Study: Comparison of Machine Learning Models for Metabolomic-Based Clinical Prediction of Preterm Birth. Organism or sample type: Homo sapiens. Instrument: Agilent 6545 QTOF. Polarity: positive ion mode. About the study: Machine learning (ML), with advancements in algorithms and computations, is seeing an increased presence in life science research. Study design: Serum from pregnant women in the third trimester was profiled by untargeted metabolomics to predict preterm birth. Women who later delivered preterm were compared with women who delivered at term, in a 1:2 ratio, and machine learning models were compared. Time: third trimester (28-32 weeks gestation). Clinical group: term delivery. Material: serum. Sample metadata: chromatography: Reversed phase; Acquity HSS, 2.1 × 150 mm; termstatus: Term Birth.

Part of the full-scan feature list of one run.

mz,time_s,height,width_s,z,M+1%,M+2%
110.008,45,5.0e4,3,1,11,11
151.035,45,1.2e4,4,1,13,11
147.113,46,9.5e3,2,1,7,-
168.077,46,6.6e3,2,1,6,-
140.068,46,8.1e3,3,1,6,-
90.976,48,3.0e4,4,-,-,-
175.119,48,1.5e4,4,1,6,-
219.082,48,1.4e4,3,1,5,-
197.101,48,7.7e3,3,1,7,-
191.076,49,6.1e3,3,1,7,-
158.964,49,3.1e4,4,-,-,-
226.952,49,2.2e5,4,1,2,1
430.913,49,4.1e4,3,1,3,1
362.925,49,3.4e4,3,1,3,1
498.900,49,2.3e4,3,1,4,1
566.887,49,1.9e4,3,1,5,2
634.874,49,1.7e4,3,1,6,-
702.862,49,1.6e4,2,1,6,2
294.938,49,1.3e4,3,1,3,-
770.849,49,1.2e4,2,1,5,-
838.836,49,9.3e3,2,1,7,-
242.924,49,6.2e3,3,-,-,-
296.065,50,1.5e4,3,1,5,5
280.092,50,3.2e5,3,1,6,1
348.079,50,6.5e4,2,1,6,1
537.194,50,5.3e4,2,1,10,2
416.065,50,7.9e3,2,1,8,-
216.922,51,3.0e4,2,-,-,-
218.919,51,6.7e3,2,-,-,-
258.110,52,4.4e4,2,1,5,1
136.048,54,2.6e4,3,1,3,-
184.094,54,6.5e3,1,1,9,-
104.107,54,5.7e5,6,1,4,-
115.036,56,5.5e4,5,1,2,-
203.150,56,2.7e4,3,1,6,-
219.170,56,1.3e4,4,1,8,-
166.084,56,2.2e5,8,1,5,-
118.123,57,5.1e5,8,1,5,-
100.112,57,1.5e4,7,1,5,-
134.117,57,7.0e4,4,1,4,-
113.107,57,1.9e4,3,-,-,-
277.211,57,5.9e3,3,1,13,-
203.053,58,5.0e4,11,1,4,-
160.133,58,3.6e4,5,1,6,-
202.180,58,2.4e4,4,1,10,-
192.159,58,1.3e4,4,1,10,-
338.049,58,5.7e3,8,1,8,29
140.068,59,2.2e4,10,1,5,-
162.113,59,2.7e5,9,1,5,-
146.117,59,1.1e4,9,-,-,-
229.154,59,2.9e4,6,1,9,-
118.086,60,1.0e5,10,1,4,-
114.066,60,8.3e4,10,1,3,-
138.054,60,7.1e3,11,-,-,-
144.102,60,8.1e5,10,1,6,-
258.110,60,1.3e5,8,1,6,-
215.069,61,4.4e4,7,1,5,-
173.092,61,7.3e3,8,-,-,-
132.076,61,4.0e4,10,1,3,-
214.072,61,8.8e3,8,-,-,-
148.096,61,1.1e4,11,-,-,-
130.049,61,8.0e3,10,-,-,-
199.107,62,1.0e4,8,1,10,-
189.073,62,5.9e4,9,1,4,1
130.086,62,1.1e4,8,1,6,-
186.087,62,7.2e3,7,1,8,14
233.063,63,9.5e3,14,1,7,-
218.102,64,1.0e4,11,1,9,-
116.071,65,4.3e4,10,1,4,-
132.102,65,2.3e4,9,1,5,-
229.068,68,9.1e3,7,-,-,-
259.024,69,9.1e3,8,1,6,26
112.028,71,7.7e4,7,-,-,-
166.084,73,6.3e3,7,-,-,-
177.007,74,1.3e4,5,1,4,-
140.068,74,6.0e3,4,-,-,-
191.052,74,1.0e4,5,-,-,-
189.073,75,1.3e5,5,1,4,-
118.086,76,2.9e5,4,1,4,-
72.080,76,3.8e4,3,1,3,-
160.132,76,1.2e4,3,1,8,-
199.107,76,1.1e4,4,-,-,-
169.035,76,1.9e5,3,1,4,1
134.117,76,9.5e4,3,1,4,-
137.045,76,6.4e4,3,1,5,3
130.086,76,4.4e4,3,1,5,-
280.138,76,4.2e4,3,1,8,2
186.087,76,2.6e4,2,1,6,-
262.127,76,1.9e4,3,1,10,-
133.031,76,1.8e4,3,1,4,5
218.102,76,1.8e4,3,-,-,-
192.158,76,1.2e4,3,1,7,-
158.153,76,1.2e4,3,-,-,-
216.097,76,9.5e3,3,1,10,-
202.108,76,6.5e3,3,1,12,-
121.051,76,4.9e5,4,1,4,-
182.081,76,1.9e5,3,1,6,-
150.058,76,9.9e4,3,1,4,3
202.180,76,4.8e4,3,1,8,-
136.075,76,4.0e4,3,1,8,-
130.049,76,3.8e4,3,1,4,-
220.117,76,3.7e4,3,1,7,-
173.092,76,3.5e4,3,1,6,-
215.016,76,3.4e4,3,1,4,2
165.054,76,2.6e4,3,1,8,-
229.154,76,2.3e4,4,1,10,-
113.107,76,1.9e4,3,1,5,-
311.195,76,1.4e4,3,1,13,-
123.044,76,1.2e4,3,-,-,-
198.073,76,1.2e4,5,1,7,-
146.082,76,9.1e3,2,-,-,-
213.122,76,8.0e3,3,-,-,-
119.048,76,7.5e3,3,1,9,-
174.115,76,7.1e3,2,-,-,-
190.107,76,6.5e3,3,1,9,-
129.052,77,2.2e4,7,-,-,-
231.083,77,1.1e4,6,1,9,-
188.128,77,5.5e3,4,-,-,-
291.104,77,4.0e4,4,1,7,-
217.068,77,8.5e3,8,1,8,-
294.153,78,1.4e4,5,-,-,-
135.003,79,1.1e4,9,-,-,-
159.027,79,6.1e3,8,-,-,-
187.057,80,1.4e4,8,1,6,-
156.138,82,2.4e4,9,1,8,-
200.089,84,1.2e4,7,1,8,-
132.102,84,6.5e5,8,1,5,-
86.096,84,9.0e4,7,1,7,-
171.062,86,1.2e4,15,-,-,-
158.963,88,7.1e3,14,-,-,-
157.047,88,9.6e3,4,1,7,-
154.047,91,6.0e3,18,-,-,-
215.052,91,1.1e4,5,-,-,-
215.088,92,5.8e3,8,1,7,-
294.154,92,1.5e4,9,1,10,-
276.143,92,5.6e3,9,1,12,-
137.046,93,1.4e4,7,-,-,-
243.083,93,8.4e3,8,-,-,-
291.069,93,2.7e4,5,1,8,1
132.102,94,1.3e6,6,1,6,-
86.096,94,1.6e5,6,1,5,-
231.083,94,6.4e3,10,1,10,-
155.081,95,7.5e3,5,-,-,-
320.157,97,1.1e4,5,1,14,-
199.057,98,7.3e3,7,1,6,-
203.008,98,2.2e4,5,1,4,-
175.048,98,1.2e4,6,1,7,-
229.154,100,1.2e4,7,-,-,-
116.070,103,1.2e4,5,1,5,-
172.097,104,5.1e4,3,1,8,-
228.084,104,1.0e4,5,1,8,-
168.063,104,8.1e3,5,-,-,-
213.073,104,6.8e3,6,-,-,-
289.088,105,1.4e4,4,-,-,-
215.053,105,5.0e4,5,1,5,-
157.084,106,2.1e4,5,1,6,-
149.019,107,7.4e4,6,1,3,-
154.047,107,1.9e4,6,1,6,-
113.963,107,5.7e3,55,-,-,-
124.990,107,1.3e4,5,-,-,-
131.001,107,5.8e3,8,-,-,-
189.007,108,1.1e4,6,-,-,-
203.139,109,8.5e3,6,1,11,-
95.025,110,8.6e3,6,-,-,-
173.079,111,1.1e6,7,1,6,-
235.048,111,1.7e4,7,-,-,-
151.096,111,7.0e3,7,1,8,-
175.083,112,6.1e3,6,1,8,-
187.058,114,1.6e4,6,1,6,-
116.016,114,7.5e3,6,-,-,-
118.086,116,2.0e4,10,-,-,-
147.003,118,1.2e4,8,-,-,-
231.083,118,1.1e4,6,1,7,-
140.068,119,9.4e4,8,1,3,-
169.047,119,6.5e4,7,1,5,-
185.078,119,1.5e4,6,1,7,-
191.029,119,1.3e4,6,1,5,-
289.088,119,3.2e4,6,1,7,-
212.089,120,5.9e3,7,-,-,-
234.133,121,1.1e4,12,-,-,-
100.112,124,1.2e5,5,1,5,-
199.057,127,1.2e4,8,1,6,-
168.063,131,6.7e3,7,1,8,-
231.083,132,1.0e4,7,1,8,-
161.018,134,3.2e4,6,-,-,-
155.001,134,7.7e3,6,1,5,-
213.073,139,1.2e4,9,1,7,-
203.088,141,9.9e3,8,-,-,-
186.112,142,1.0e5,4,1,6,-
245.099,145,1.0e4,10,1,9,-
130.086,145,5.7e3,7,-,-,-
194.079,148,5.3e4,18,-,-,-
157.084,148,9.4e3,6,-,-,-
209.092,148,5.6e3,7,1,10,-
234.133,149,1.8e4,10,-,-,-
168.063,149,1.7e4,7,1,6,-
187.094,150,7.7e3,7,1,10,-
305.146,151,9.9e3,28,1,13,-
323.157,152,7.1e3,5,1,13,-
166.087,153,1.2e6,7,1,10,-
120.081,153,7.5e5,7,1,7,-
103.054,153,8.3e4,6,1,6,-
131.048,153,6.4e3,6,1,12,-
227.089,158,1.9e4,17,-,-,-
100.075,158,9.1e4,6,-,-,-
122.058,159,4.0e4,6,1,4,-
199.057,160,1.1e4,9,1,6,-
213.073,161,8.2e4,9,1,5,-
158.117,161,1.1e4,6,1,8,-
155.087,161,7.5e3,8,-,-,-
132.102,162,4.0e4,7,-,-,-
198.073,162,8.1e3,9,-,-,-
154.084,162,2.1e5,8,-,-,-
183.063,167,4.7e4,5,1,5,-
168.063,169,1.4e4,5,-,-,-
89.507,170,6.3e3,125,-,-,-
245.099,172,8.0e3,6,1,9,5
207.087,173,7.1e3,5,-,-,-
229.069,173,1.5e4,5,1,8,-
157.084,177,8.0e4,5,1,5,1
279.074,178,8.7e3,4,1,10,-
217.105,178,2.1e6,5,1,9,1
195.122,178,4.0e4,4,1,6,1
117.038,178,1.3e4,4,-,-,-
231.083,181,1.0e4,4,1,8,-
245.099,181,8.4e3,5,1,9,-
187.094,181,8.9e4,4,1,5,1
171.062,181,8.4e3,5,1,6,-
185.042,181,8.4e3,4,1,7,-
226.105,182,7.8e3,5,1,12,-
168.063,184,1.0e4,5,1,6,-
268.115,184,6.7e3,4,1,12,-
166.084,186,1.3e4,7,1,6,-
229.068,186,1.0e4,5,1,7,-
301.125,186,1.4e4,4,1,9,-
231.170,188,3.6e4,3,1,9,-
197.078,188,2.0e4,4,1,6,-
172.133,188,7.6e3,3,1,9,-
157.084,189,2.7e5,5,1,4,-
213.073,191,1.2e4,4,1,8,-
185.042,192,1.3e4,5,1,5,-
302.195,192,1.2e4,3,1,14,-
207.110,193,3.6e4,3,1,8,-
215.089,195,2.6e4,3,1,6,-
239.139,195,7.2e3,4,1,12,-
187.094,196,3.2e5,3,1,5,1
305.146,196,1.5e4,11,1,13,-
169.083,196,7.7e3,3,-,-,-
166.084,196,6.2e3,5,-,-,-
199.094,197,1.7e4,6,1,7,-
201.073,197,1.1e4,3,1,6,-
301.125,197,9.3e3,6,-,-,-
229.068,198,9.4e4,3,1,5,1
213.073,199,1.1e4,4,1,7,-
276.136,200,4.2e5,4,1,11,29
181.083,200,9.1e3,6,-,-,-
268.117,201,1.2e4,9,-,-,-
243.083,201,1.2e4,5,1,9,-
185.078,202,1.2e4,3,1,7,-
229.104,202,6.6e3,12,1,11,-
224.089,203,6.1e4,3,-,-,-
215.089,203,1.3e4,3,1,8,-
197.078,203,3.1e4,3,1,6,-
303.140,204,1.5e4,3,1,12,-
239.148,205,7.0e3,3,1,10,-
261.131,205,3.8e5,3,1,8,-
157.084,206,9.0e5,3,1,6,-
135.101,206,8.9e3,3,-,-,-
263.136,207,1.5e4,3,1,10,-
181.072,207,2.0e4,4,1,9,-
183.062,207,7.9e3,7,1,6,-
205.098,208,5.4e5,4,1,9,1
188.071,208,5.2e5,3,1,10,1
146.060,208,1.9e4,3,1,9,-
275.109,208,1.5e4,3,1,9,5
159.091,208,1.3e4,4,1,9,-
132.080,208,8.8e3,3,1,9,-
434.225,208,5.1e4,3,1,16,2
144.081,208,2.0e4,3,1,8,-
118.065,208,2.0e4,3,1,6,-
170.060,208,6.3e3,3,-,-,-
416.215,209,8.1e4,7,1,15,-
219.110,210,1.1e4,3,1,9,-
183.099,210,1.5e4,4,1,7,-
193.083,211,1.5e4,4,1,7,-
231.120,212,9.6e4,3,1,6,1
241.104,214,1.1e4,7,-,-,-
175.034,214,2.1e4,3,1,5,-
169.017,214,5.9e3,4,1,8,-
241.154,215,3.4e4,3,1,8,-
227.089,215,1.6e4,4,1,8,-
103.088,215,6.1e3,3,-,-,-
209.128,215,7.6e3,3,1,8,-
245.099,216,6.6e3,8,1,10,-
221.078,216,5.9e3,7,1,12,-
201.110,216,9.6e4,4,1,6,1
199.057,217,2.0e4,3,1,5,-
181.084,217,1.8e4,3,-,-,-
183.063,218,4.8e4,3,1,4,-
215.089,219,4.0e4,3,1,6,-
114.092,220,1.0e6,4,1,6,-
136.074,220,2.9e5,4,1,4,-
227.175,220,1.8e4,3,1,9,-
249.157,220,1.4e4,3,1,11,-
97.036,220,1.1e4,4,-,-,-
198.044,220,8.1e3,4,-,-,-
277.152,222,7.3e4,3,1,10,1
305.157,223,9.9e4,3,1,8,1
287.160,223,1.7e4,5,1,5,-
231.120,223,1.1e5,3,1,6,-
259.114,223,6.3e3,3,1,12,-
141.091,224,2.3e4,3,1,7,-
101.530,224,6.9e3,4,-,-,-
123.080,224,6.5e3,4,1,11,-
227.089,225,5.4e4,3,1,6,-
416.214,225,8.9e3,6,1,16,-
374.204,226,3.0e4,3,1,13,2
225.109,226,2.1e4,11,1,9,-
249.157,226,1.4e4,3,1,9,-
261.120,226,5.7e4,3,1,8,-
245.099,226,1.8e4,3,1,7,-
319.135,227,1.3e4,3,1,11,-
233.126,227,8.7e3,3,1,10,-
185.078,228,1.0e4,3,1,6,-
193.083,228,5.7e3,5,-,-,-
430.230,229,7.2e3,10,1,17,-
528.285,229,6.8e3,7,-,-,-
205.083,229,2.5e4,3,1,8,-
453.244,229,8.7e3,3,2,48,-
130.159,230,4.4e4,3,1,6,-
527.283,230,3.1e4,8,-,-,-
229.104,230,7.9e3,3,1,9,-
197.078,230,5.9e3,7,-,-,-
179.068,230,2.8e4,3,1,7,-
209.078,231,1.6e4,5,1,8,-
211.094,231,1.1e4,5,1,8,-
275.146,231,5.7e4,4,1,7,-
247.144,231,7.9e3,3,1,15,-
299.145,232,1.0e4,6,1,13,-
185.115,232,8.8e3,3,1,7,-
212.128,234,1.5e4,5,1,9,-
201.110,235,1.4e5,3,1,6,1
171.112,235,6.6e3,4,1,12,-
316.211,236,2.6e4,3,1,13,1
234.110,236,3.3e5,6,1,9,1
289.124,236,6.9e3,4,1,11,-
349.182,237,7.2e4,3,1,9,1
239.125,237,9.0e3,3,1,12,-
182.115,237,6.8e3,4,-,-,-
277.151,237,1.5e4,3,1,11,-
122.059,238,9.8e3,3,1,7,-
202.048,238,2.0e4,3,1,7,-
291.167,238,6.1e3,3,1,13,-
183.101,239,5.7e3,6,1,11,-
223.094,239,7.9e4,4,1,7,-
261.120,239,4.5e4,3,1,8,-
183.062,239,6.6e3,3,1,8,-
195.088,240,1.9e5,3,1,6,-
175.034,241,6.4e3,8,1,10,-
180.099,241,1.6e4,6,1,7,-
363.161,241,1.0e4,3,1,11,3
245.136,242,6.1e4,4,1,7,-
656.361,242,5.6e3,9,1,34,7
638.351,242,2.6e4,10,1,26,-
275.145,242,1.1e4,3,1,9,-
156.081,242,1.1e4,4,-,-,-
197.078,243,1.3e4,3,1,8,-
259.114,243,8.4e3,7,1,9,-
167.068,243,1.7e4,3,-,-,-
272.185,243,1.1e4,3,1,14,-
485.272,244,2.4e4,3,1,17,3
299.146,244,4.6e4,5,1,11,-
182.079,245,1.5e4,5,1,6,-
388.220,245,6.4e4,3,1,14,-
213.110,246,1.4e5,4,1,6,-
171.099,246,4.5e4,4,1,5,-
319.172,247,3.3e4,3,1,9,1
289.125,247,1.7e4,3,1,9,-
317.206,247,7.3e3,3,1,14,-
193.084,249,2.9e4,3,1,6,-
344.193,249,5.7e3,8,1,14,-
393.209,249,5.5e4,3,1,12,1
163.073,249,8.0e3,3,1,8,-
245.186,250,2.1e4,3,1,10,-
388.220,250,1.8e5,3,1,15,1
366.238,250,7.3e3,3,1,18,-
265.120,251,8.1e3,6,1,12,-
287.099,251,1.1e4,3,1,11,-
263.051,251,6.3e3,3,1,10,-
215.126,253,6.0e5,6,1,8,1
407.187,253,5.7e3,3,1,15,-
239.125,254,3.1e4,3,1,8,-
596.340,254,1.5e4,4,-,-,-
603.790,255,2.0e4,3,2,58,-
402.234,255,6.2e3,3,1,18,-
749.420,255,2.4e4,10,1,31,7
510.758,255,1.4e4,3,2,46,-
277.095,255,1.3e4,6,1,9,-
116.049,255,7.2e3,6,-,-,-
767.429,255,6.3e3,8,1,31,7
